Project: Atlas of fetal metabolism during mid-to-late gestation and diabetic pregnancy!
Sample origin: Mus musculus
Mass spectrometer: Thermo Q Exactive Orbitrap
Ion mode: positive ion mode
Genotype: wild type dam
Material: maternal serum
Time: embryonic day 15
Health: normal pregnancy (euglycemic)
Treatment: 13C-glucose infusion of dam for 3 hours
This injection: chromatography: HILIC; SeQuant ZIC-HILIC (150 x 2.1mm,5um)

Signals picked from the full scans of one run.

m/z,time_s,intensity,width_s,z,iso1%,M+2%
87.1002,265,1.0e5,44,-,-,-
144.1075,265,1.0e5,25,-,-,-
144.0549,265,9.3e4,22,-,-,-
219.1696,265,8.6e4,19,-,-,-
470.2388,265,7.7e4,13,-,-,-
85.0278,265,6.3e4,16,-,-,-
269.1365,265,5.8e4,19,-,-,-
145.0989,265,5.5e4,32,-,-,-
273.0834,265,5.3e4,35,-,-,-
215.1020,265,4.9e4,25,-,-,-
210.0787,265,4.7e4,38,-,-,-
227.1384,265,4.6e4,45,-,-,-
144.1092,265,4.3e4,22,-,-,-
325.1421,265,2.7e4,22,-,-,-
203.0811,265,2.5e4,22,-,-,-
244.1173,265,2.2e4,77,-,-,-
370.2324,268,2.4e5,47,-,-,-
232.1284,268,2.1e5,31,1,16,-
192.0650,268,8.3e4,25,-,-,-
267.1331,268,6.9e4,41,-,-,-
307.1502,268,6.9e4,32,-,-,-
145.0492,268,6.1e4,41,-,-,-
200.1755,268,5.9e4,19,-,-,-
173.1281,268,5.3e4,69,-,-,-
204.0983,268,5.0e4,22,-,-,-
258.0940,268,5.0e4,31,-,-,-
271.1392,268,4.2e4,38,-,-,-
136.0754,268,3.8e4,25,-,-,-
295.1491,268,3.4e4,38,-,-,-
233.1128,268,2.5e4,32,-,-,-
295.0654,271,1.9e5,25,1,15,-
364.1352,271,1.9e5,25,1,15,-
204.1423,271,1.3e5,25,-,-,-
132.0904,271,1.3e5,19,-,-,-
455.1871,271,1.1e5,22,-,-,-
345.1296,271,1.0e5,22,-,-,-
341.1557,271,9.0e4,25,-,-,-
144.0569,271,8.4e4,29,-,-,-
144.1485,271,7.7e4,31,-,-,-
204.1067,271,5.6e4,34,-,-,-
144.0845,271,5.2e4,31,-,-,-
117.1387,271,4.9e4,16,-,-,-
144.0885,271,4.6e4,25,-,-,-
144.1124,271,4.6e4,25,-,-,-
420.1783,271,3.6e4,22,-,-,-
311.0391,271,2.9e4,16,-,-,-
161.0916,271,2.9e4,53,-,-,-
110.0715,271,2.5e4,28,-,-,-
363.2223,271,2.3e4,19,-,-,-
263.1672,271,2.1e4,22,-,-,-
84.0810,271,1.8e4,41,-,-,-
132.0618,274,3.6e5,40,1,8,-
132.1429,274,3.6e5,19,-,-,-
132.0963,274,3.2e5,41,-,-,-
132.1200,274,3.2e5,12,1,12,-
204.1125,274,2.9e5,31,1,25,-
204.1145,274,2.7e5,34,-,-,-
204.1573,274,2.5e5,12,-,-,-
175.0013,274,2.3e5,25,-,-,-
121.0583,274,1.1e5,34,-,-,-
121.1080,274,9.5e4,28,-,-,-
121.0880,274,8.9e4,12,-,-,-
121.0656,274,7.5e4,12,-,-,-
168.0764,274,7.4e4,38,-,-,-
261.1202,274,5.5e4,60,-,-,-
254.1103,274,3.8e4,16,-,-,-
101.0712,274,3.7e4,173,-,-,-
236.0722,274,3.5e4,72,-,-,-
439.1839,274,3.5e4,25,-,-,-
250.0792,274,3.4e4,19,-,-,-
508.1301,274,2.2e4,16,-,-,-
132.1058,277,2.4e5,47,-,-,-
102.0664,277,1.7e5,34,-,-,-
231.0734,277,1.4e5,28,-,-,-
399.0179,277,5.4e4,34,-,-,-
120.0767,277,3.9e4,37,-,-,-
127.1230,277,3.8e4,16,-,-,-
430.1530,277,3.7e4,25,-,-,-
176.0655,277,3.3e4,25,-,-,-
469.1802,277,2.6e4,19,-,-,-
204.0463,281,2.7e5,28,1,11,-
132.0970,281,2.6e5,47,-,-,-
204.2016,281,2.3e5,19,-,-,-
122.0690,281,2.0e5,28,-,-,-
204.0936,281,1.9e5,37,-,-,-
132.0923,281,1.4e5,28,-,-,-
121.0859,281,1.4e5,25,-,-,-
205.1203,281,1.3e5,28,-,-,-
204.1039,281,1.2e5,28,-,-,-
118.0958,281,1.2e5,43,-,-,-
121.0366,281,1.1e5,25,-,-,-
134.1084,281,1.0e5,41,-,-,-
85.0281,281,9.4e4,19,-,-,-
204.0811,281,8.2e4,31,-,-,-
321.0409,281,5.1e4,35,-,-,-
241.0788,281,4.0e4,28,-,-,-
231.1443,281,3.5e4,12,-,-,-
233.0415,281,3.3e4,35,-,-,-
350.1909,281,3.1e4,25,-,-,-
360.0677,281,2.5e4,41,-,-,-
416.2589,281,2.4e4,16,-,-,-
154.0833,281,2.0e4,19,-,-,-
320.0446,281,1.7e4,22,-,-,-
204.1535,284,3.9e5,34,1,11,-
413.3725,284,3.0e5,35,1,31,-
133.0989,284,1.9e5,31,-,-,-
618.3899,284,1.7e5,22,1,43,-
132.1225,284,1.5e5,50,-,-,-
201.1957,284,1.0e5,22,-,-,-
132.1097,284,9.5e4,47,-,-,-
204.1368,284,9.5e4,25,-,-,-
204.1626,284,8.6e4,34,-,-,-
121.0671,284,8.0e4,22,-,-,-
411.3567,284,7.8e4,28,-,-,-
563.5490,284,6.8e4,19,-,-,-
176.1390,284,6.8e4,31,-,-,-
193.1542,284,6.0e4,22,-,-,-
164.0914,284,5.9e4,59,-,-,-
340.2946,284,5.7e4,31,-,-,-
263.1957,284,5.2e4,31,-,-,-
321.2008,284,5.2e4,19,-,-,-
345.1755,284,5.1e4,16,-,-,-
316.2947,284,4.7e4,28,-,-,-
306.1651,284,4.4e4,62,-,-,-
222.1069,284,3.8e4,28,-,-,-
288.1909,284,2.6e4,25,-,-,-
162.0546,284,2.6e4,47,-,-,-
344.3260,284,2.6e4,15,-,-,-
768.3957,284,2.4e4,25,-,-,-
496.3384,284,2.3e4,19,-,-,-
220.1001,284,2.2e4,28,-,-,-
86.1054,284,2.1e4,34,-,-,-
302.2065,284,1.8e4,25,-,-,-
204.0434,287,2.0e5,15,-,-,-
235.1645,287,2.0e5,22,-,-,-
204.0878,287,1.9e5,22,-,-,-
747.2691,287,1.9e5,34,1,48,19
118.0791,287,1.3e5,28,-,-,-
204.0844,287,9.6e4,19,-,-,-
118.0932,287,9.6e4,34,-,-,-
514.3107,287,7.9e4,41,1,26,-
219.0969,287,7.1e4,41,-,-,-
174.1121,287,6.4e4,53,-,-,-
371.2357,287,6.0e4,44,-,-,-
152.0702,287,4.3e4,37,-,-,-
413.1399,287,3.6e4,19,-,-,-
319.0534,287,3.2e4,15,-,-,-
121.0538,287,3.2e4,16,-,-,-
106.0864,287,2.8e4,57,-,-,-
300.3082,287,2.5e4,19,-,-,-
141.1131,287,2.3e4,22,-,-,-
204.1987,290,2.9e5,44,1,9,-
286.0959,290,2.8e5,18,1,14,-
118.0682,290,2.5e5,12,-,-,-
250.0502,290,1.4e5,75,-,-,-
193.0942,290,1.2e5,63,-,-,-
172.0399,290,5.9e4,15,-,-,-
400.1811,290,5.6e4,28,-,-,-
209.0681,290,4.6e4,63,-,-,-
107.9669,290,2.6e4,12,-,-,-
197.0530,290,2.6e4,34,-,-,-
444.2687,290,2.6e4,34,-,-,-
358.1848,290,2.3e4,19,-,-,-
355.1123,290,2.0e4,22,-,-,-
150.0767,293,1.5e5,43,-,-,-
291.0691,293,8.6e4,25,-,-,-
227.0422,293,7.1e4,25,-,-,-
135.0273,293,6.4e4,28,-,-,-
312.1100,293,5.5e4,37,-,-,-
323.1907,293,5.5e4,19,-,-,-
150.0829,293,5.2e4,19,-,-,-
678.2123,293,4.2e4,28,-,-,-
214.0783,293,3.2e4,19,-,-,-
334.0919,293,3.0e4,28,-,-,-
338.1368,296,1.9e5,25,1,32,23
269.0872,296,1.8e5,31,1,12,-
361.1449,296,1.7e5,37,-,-,-
341.1345,296,1.6e5,19,1,20,-
118.0945,296,1.3e5,31,-,-,-
134.1325,296,5.2e4,18,-,-,-
190.0820,296,4.6e4,31,-,-,-
119.0749,296,4.5e4,31,-,-,-
445.1633,296,3.5e4,53,-,-,-
184.0635,296,3.4e4,31,-,-,-
307.0429,296,3.4e4,19,-,-,-
203.1386,296,2.5e4,15,-,-,-
166.0971,296,2.2e4,53,-,-,-
243.0524,299,2.8e5,19,1,13,-
104.0530,299,2.3e5,28,-,-,-
118.0919,299,2.2e5,31,-,-,-
150.0368,299,1.8e5,19,-,-,-
130.0497,299,1.7e5,40,1,18,-
150.1081,299,1.2e5,31,-,-,-
150.0643,299,1.1e5,25,-,-,-
292.1493,299,1.0e5,31,1,30,-
205.0631,299,8.3e4,12,-,-,-
765.2256,299,7.5e4,22,1,67,-
205.0849,299,6.0e4,19,-,-,-
388.1888,299,5.9e4,28,-,-,-
249.0603,299,4.8e4,15,-,-,-
150.0663,299,4.6e4,31,-,-,-
319.1141,299,4.0e4,22,-,-,-
189.1131,299,3.3e4,151,-,-,-
674.2109,299,3.2e4,18,-,-,-
203.1024,299,2.6e4,18,-,-,-
329.0039,299,2.3e4,34,-,-,-
349.2073,299,2.2e4,15,-,-,-
223.1282,302,3.3e5,31,-,-,-
676.2072,302,2.9e5,40,1,44,-
150.0089,302,1.7e5,25,-,-,-
118.0971,302,1.2e5,25,-,-,-
150.0527,302,1.1e5,31,-,-,-
134.1015,302,7.7e4,28,-,-,-
820.2630,302,7.1e4,18,-,-,-
155.0446,302,6.8e4,34,-,-,-
375.2012,302,6.6e4,15,-,-,-
354.1468,302,5.7e4,18,-,-,-
251.1956,302,5.4e4,18,-,-,-
143.0724,302,3.8e4,22,-,-,-
188.0976,302,3.7e4,25,-,-,-
336.1910,302,3.1e4,25,-,-,-
235.1280,302,3.0e4,21,-,-,-
191.1022,302,2.9e4,22,-,-,-
182.0807,302,2.4e4,28,-,-,-
224.1849,302,2.4e4,56,-,-,-
393.1756,305,2.6e5,18,1,34,26
144.0805,305,2.2e5,31,1,13,-
473.1765,305,1.4e5,18,-,-,-
251.1229,305,1.4e5,28,-,-,-
170.0597,305,1.2e5,25,-,-,-
134.0761,305,1.1e5,25,-,-,-
206.0941,305,7.2e4,28,-,-,-
308.1592,305,6.5e4,15,-,-,-
176.1278,305,6.1e4,37,-,-,-
278.1701,305,6.0e4,19,-,-,-
443.2274,305,5.0e4,19,-,-,-
188.0021,305,4.6e4,25,-,-,-
102.0552,305,3.9e4,37,-,-,-
154.0439,305,3.4e4,163,-,-,-
193.1002,305,3.0e4,15,-,-,-
174.1485,305,3.0e4,37,-,-,-
171.0760,305,3.0e4,31,-,-,-
160.0754,305,2.6e4,22,-,-,-
157.0968,305,2.6e4,59,-,-,-
146.0597,308,3.9e5,31,1,10,75
159.0913,308,1.5e5,31,-,-,-
132.0807,308,1.4e5,25,-,-,-
150.0387,308,1.2e5,28,-,-,-
118.0771,308,1.2e5,18,-,-,-
205.0864,308,1.1e5,22,-,-,-
280.1382,308,1.1e5,40,1,17,-
192.0966,308,1.0e5,34,-,-,-
172.0600,308,8.7e4,37,-,-,-
136.0423,308,7.4e4,28,-,-,-
134.0348,308,7.0e4,31,-,-,-
132.1202,308,6.9e4,12,-,-,-
134.1119,308,6.5e4,19,-,-,-
150.0797,308,6.2e4,28,-,-,-
353.1909,308,5.6e4,16,-,-,-
263.1592,308,5.6e4,18,-,-,-
130.0645,308,4.4e4,25,-,-,-
427.1229,308,4.1e4,12,-,-,-
426.1855,308,3.9e4,15,-,-,-
150.0324,308,3.9e4,18,-,-,-
142.0647,308,3.1e4,22,-,-,-
286.1582,308,2.2e4,21,-,-,-
116.1071,311,2.2e5,31,-,-,-
315.1573,311,1.7e5,46,1,15,-
118.0656,311,1.3e5,40,-,-,-
119.0161,311,1.1e5,22,-,-,-
205.0654,311,1.1e5,22,-,-,-
212.1030,311,8.3e4,68,-,-,-
327.0069,311,6.6e4,53,-,-,-
838.2006,311,6.3e4,34,1,49,-
436.1183,311,4.8e4,15,-,-,-
188.0425,311,4.3e4,22,-,-,-
135.1143,311,3.6e4,22,-,-,-
325.1596,311,3.5e4,28,-,-,-
206.0665,311,3.2e4,46,-,-,-
224.1318,311,2.7e4,25,-,-,-
177.0689,311,2.6e4,22,-,-,-
342.2011,311,2.2e4,37,-,-,-
114.0550,314,3.0e5,28,-,-,-
162.1121,314,1.9e5,34,-,-,-
129.0658,314,1.7e5,28,-,-,-
218.1130,314,1.4e5,28,1,23,-
483.1179,314,1.1e5,22,1,31,-
208.0598,314,1.0e5,31,-,-,-
152.0470,314,9.1e4,231,-,-,-
134.1340,314,9.1e4,28,-,-,-
212.0817,314,7.8e4,34,-,-,-
410.1226,314,7.6e4,15,-,-,-
184.0712,314,6.5e4,28,-,-,-
509.1146,314,6.3e4,19,-,-,-
199.0630,314,5.6e4,25,-,-,-
307.1127,314,5.1e4,19,-,-,-
86.0604,314,5.0e4,52,-,-,-
98.0967,314,5.0e4,28,-,-,-
428.0796,314,4.7e4,15,-,-,-
301.0105,314,4.6e4,43,-,-,-
257.1487,314,4.5e4,49,-,-,-
138.0719,314,3.7e4,25,-,-,-
244.1172,314,3.4e4,55,-,-,-
180.1590,314,2.9e4,106,-,-,-
543.2330,314,2.6e4,12,-,-,-
245.1601,314,2.5e4,28,-,-,-
132.0654,318,3.3e5,28,-,-,-
261.0838,318,2.9e5,19,-,-,-
263.1229,318,2.3e5,25,-,-,-
159.0760,318,1.8e5,28,-,-,-
157.0604,318,1.8e5,28,-,-,-
613.1712,318,1.5e5,19,1,36,-
213.1227,318,1.4e5,84,-,-,-
200.9773,318,1.3e5,19,-,-,-
146.0267,318,9.5e4,53,-,-,-
146.0808,318,7.4e4,25,-,-,-
336.0866,318,7.1e4,12,-,-,-
205.0815,318,7.1e4,37,-,-,-
276.1950,318,7.1e4,115,-,-,-
134.1593,318,6.0e4,28,-,-,-
205.1760,318,5.8e4,34,-,-,-
540.1760,318,5.8e4,15,-,-,-
359.1199,318,5.7e4,18,-,-,-
443.0521,318,5.7e4,12,-,-,-
244.0744,318,5.5e4,25,-,-,-
509.0406,318,5.2e4,28,-,-,-
605.1852,318,5.2e4,15,-,-,-
246.1092,318,5.1e4,15,-,-,-
532.1902,318,4.9e4,12,-,-,-
304.1744,318,4.4e4,28,-,-,-
558.1321,318,4.1e4,12,-,-,-
612.1747,318,4.1e4,12,-,-,-
178.1069,318,4.0e4,22,-,-,-
571.0579,318,4.0e4,24,-,-,-
232.1172,318,3.8e4,21,-,-,-
616.2270,318,3.5e4,12,-,-,-
138.0983,318,3.3e4,22,-,-,-
380.1304,318,3.1e4,15,-,-,-
131.0821,318,2.7e4,25,-,-,-
366.1301,318,2.5e4,12,-,-,-
151.1113,318,2.4e4,37,-,-,-
182.0478,318,2.3e4,18,-,-,-
143.1064,318,2.3e4,93,-,-,-
434.1206,321,3.7e5,40,1,17,-
371.1566,321,2.3e5,31,-,-,-
409.0816,321,2.3e5,18,-,-,-
279.0287,321,2.1e5,25,-,-,-
261.1436,321,2.1e5,31,-,-,-
239.0074,321,1.9e5,34,-,-,-
623.1224,321,1.9e5,25,-,-,-
431.0634,321,1.8e5,28,-,-,-
232.0938,321,1.7e5,18,-,-,-
119.0703,321,1.5e5,25,-,-,-
631.1084,321,1.3e5,25,-,-,-
501.0548,321,9.2e4,28,-,-,-
347.1204,321,9.0e4,12,-,-,-
212.0151,321,8.3e4,9,-,-,-
412.1385,321,7.7e4,25,-,-,-
137.0805,321,7.4e4,28,-,-,-
295.1282,321,7.3e4,31,-,-,-
322.0514,321,7.3e4,25,-,-,-
101.0600,321,7.2e4,25,-,-,-
430.0671,321,5.0e4,28,-,-,-
382.0914,321,4.6e4,15,-,-,-
653.0897,321,4.5e4,28,-,-,-
383.2163,321,4.4e4,127,-,-,-
205.0627,321,4.2e4,12,-,-,-
639.0895,321,4.1e4,28,-,-,-
130.0610,321,4.1e4,21,-,-,-
527.0515,321,4.1e4,34,-,-,-
469.0486,321,3.9e4,15,-,-,-
461.1879,321,3.7e4,21,-,-,-
630.1110,321,3.7e4,18,-,-,-
192.0497,321,3.6e4,25,-,-,-
183.0414,321,3.5e4,18,-,-,-
642.1503,321,3.4e4,15,-,-,-
287.0145,321,3.2e4,25,-,-,-
810.5973,321,2.6e4,31,-,-,-
301.1495,321,2.6e4,22,-,-,-
439.1821,321,2.3e4,15,-,-,-
174.0757,321,2.1e4,22,-,-,-
204.0862,324,2.2e5,34,-,-,-
201.0822,324,1.7e5,25,-,-,-
201.0199,324,1.7e5,24,-,-,-
201.0615,324,1.2e5,18,-,-,-
439.0520,324,9.9e4,28,-,-,-
256.1646,324,9.6e4,37,-,-,-
194.0479,324,8.4e4,25,-,-,-
201.0867,324,6.9e4,21,-,-,-
165.0307,324,6.2e4,25,-,-,-
408.0860,324,5.8e4,22,-,-,-
455.1788,324,5.3e4,31,-,-,-
192.0863,324,5.0e4,25,-,-,-
201.0905,324,4.8e4,12,-,-,-
483.0446,324,4.6e4,22,-,-,-
512.1447,324,3.3e4,15,-,-,-
201.0365,324,3.2e4,15,-,-,-
839.1308,324,3.1e4,18,-,-,-
246.1330,324,3.0e4,40,-,-,-
656.1461,324,2.7e4,21,-,-,-
